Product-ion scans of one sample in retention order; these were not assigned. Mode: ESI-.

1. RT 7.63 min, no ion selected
255.200;999

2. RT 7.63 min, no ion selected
255.200;999

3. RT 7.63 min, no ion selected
255.200;999

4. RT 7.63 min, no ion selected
288.290;999

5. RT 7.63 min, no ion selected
241.200;999

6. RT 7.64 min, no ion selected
241.000;999

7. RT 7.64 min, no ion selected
255.200;999

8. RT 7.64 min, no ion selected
255.200;999

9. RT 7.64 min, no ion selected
255.200;999

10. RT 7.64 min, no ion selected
255.200;999

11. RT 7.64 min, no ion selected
288.290;999

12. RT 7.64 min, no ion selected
241.200;999

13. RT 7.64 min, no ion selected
241.000;999

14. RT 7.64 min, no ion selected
255.200;999

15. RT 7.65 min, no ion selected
255.200;999

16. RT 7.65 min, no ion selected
255.200;999

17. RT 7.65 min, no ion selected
255.200;999

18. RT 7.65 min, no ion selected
288.290;999

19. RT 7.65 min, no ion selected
241.200;999

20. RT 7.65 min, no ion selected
241.000;999

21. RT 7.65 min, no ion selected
255.200;999

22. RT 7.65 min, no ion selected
255.200;999

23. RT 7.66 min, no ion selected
255.200;999

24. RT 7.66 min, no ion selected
255.200;999

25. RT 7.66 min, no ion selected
288.290;999

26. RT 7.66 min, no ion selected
241.200;999

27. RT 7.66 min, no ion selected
241.000;999

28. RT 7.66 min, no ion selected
255.200;999

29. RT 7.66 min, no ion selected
255.200;999

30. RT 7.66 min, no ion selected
255.200;999

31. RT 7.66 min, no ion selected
255.200;999

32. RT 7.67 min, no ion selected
288.290;999

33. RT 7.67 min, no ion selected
241.200;999

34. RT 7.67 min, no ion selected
241.000;999

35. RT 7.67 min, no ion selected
255.200;999

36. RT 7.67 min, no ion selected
255.200;999

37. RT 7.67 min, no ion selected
255.200;999

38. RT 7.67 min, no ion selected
255.200;999

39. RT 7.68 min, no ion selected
288.290;999

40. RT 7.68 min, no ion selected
241.200;999

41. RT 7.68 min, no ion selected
241.000;999

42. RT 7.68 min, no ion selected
255.200;999

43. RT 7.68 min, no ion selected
255.200;999

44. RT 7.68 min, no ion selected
255.200;999

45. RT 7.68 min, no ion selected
255.200;999

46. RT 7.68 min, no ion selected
288.290;999

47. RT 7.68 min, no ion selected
241.200;999

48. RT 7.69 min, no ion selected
241.000;999

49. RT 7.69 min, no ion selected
255.200;999

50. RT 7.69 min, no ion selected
255.200;999

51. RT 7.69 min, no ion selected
255.200;999

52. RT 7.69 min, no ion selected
255.200;999

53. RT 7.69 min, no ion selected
288.290;999

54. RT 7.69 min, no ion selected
241.200;999

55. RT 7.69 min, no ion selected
241.000;999

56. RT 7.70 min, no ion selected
255.200;999

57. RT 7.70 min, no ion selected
255.200;999

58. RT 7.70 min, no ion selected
255.200;999

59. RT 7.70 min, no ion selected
255.200;999

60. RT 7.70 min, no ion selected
288.290;999

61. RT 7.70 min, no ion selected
241.200;999

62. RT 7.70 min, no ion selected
241.000;999

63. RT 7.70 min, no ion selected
255.200;999

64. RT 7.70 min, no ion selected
255.200;999

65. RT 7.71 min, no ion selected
255.200;999

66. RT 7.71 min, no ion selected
255.200;999

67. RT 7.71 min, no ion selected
288.290;999

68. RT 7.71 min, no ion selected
241.200;999

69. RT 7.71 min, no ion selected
241.000;999

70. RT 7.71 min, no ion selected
255.200;999

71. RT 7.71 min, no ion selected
255.200;999

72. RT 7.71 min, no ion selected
255.200;999

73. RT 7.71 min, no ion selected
255.200;999

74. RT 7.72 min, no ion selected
288.290;999

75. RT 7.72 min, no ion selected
241.200;999

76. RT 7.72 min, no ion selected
241.000;999

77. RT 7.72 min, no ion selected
255.200;999

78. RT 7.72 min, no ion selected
255.200;999

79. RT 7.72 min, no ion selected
255.200;999

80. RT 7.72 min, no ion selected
255.200;999

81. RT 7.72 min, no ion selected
288.290;999

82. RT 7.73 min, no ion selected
241.200;999

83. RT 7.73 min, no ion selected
241.000;999

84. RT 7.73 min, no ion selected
255.200;999

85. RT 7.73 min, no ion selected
255.200;999

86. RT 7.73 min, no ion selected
255.200;999

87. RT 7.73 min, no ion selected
255.200;999

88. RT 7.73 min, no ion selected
288.290;999

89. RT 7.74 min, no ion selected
241.200;999

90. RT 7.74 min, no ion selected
241.000;999

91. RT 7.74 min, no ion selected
255.200;999

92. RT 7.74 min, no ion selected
255.200;999

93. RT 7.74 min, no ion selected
255.200;999

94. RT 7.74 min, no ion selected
255.200;999

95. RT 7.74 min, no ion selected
288.290;999

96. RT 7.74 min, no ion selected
241.200;999

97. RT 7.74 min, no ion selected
241.000;999

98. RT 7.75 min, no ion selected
255.200;999

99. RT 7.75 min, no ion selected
255.200;999

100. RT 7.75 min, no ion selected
255.200;999

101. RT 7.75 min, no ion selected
255.200;999

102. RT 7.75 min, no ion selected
288.290;999

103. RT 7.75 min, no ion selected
241.200;999

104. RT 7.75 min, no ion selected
241.000;999

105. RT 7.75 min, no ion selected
255.200;999

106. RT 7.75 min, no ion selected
255.200;999

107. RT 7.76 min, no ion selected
255.200;999

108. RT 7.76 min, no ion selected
255.200;999

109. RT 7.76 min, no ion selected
288.290;999

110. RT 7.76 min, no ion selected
241.200;999

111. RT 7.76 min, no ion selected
241.000;999

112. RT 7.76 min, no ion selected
255.200;999

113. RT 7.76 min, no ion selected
255.200;999

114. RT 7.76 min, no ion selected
255.200;999

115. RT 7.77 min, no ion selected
255.200;999

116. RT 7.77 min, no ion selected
288.290;999

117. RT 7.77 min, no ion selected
241.200;999

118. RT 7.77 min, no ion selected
241.000;999

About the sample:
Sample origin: Mus musculus
MS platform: Agilent 6460 QQQ
Sample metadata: treatment: MED1 low-complexity domain with 150 nM RNA; metabolite timing: added before incubation; material: liver metabolite extract with MED1 condensates; method: standard dilution 1 in 20; extract: no heat step; fraction: input
Dataset: Biomolecular condensates create phospholipid-enriched microenvironments (Part 6)
Repository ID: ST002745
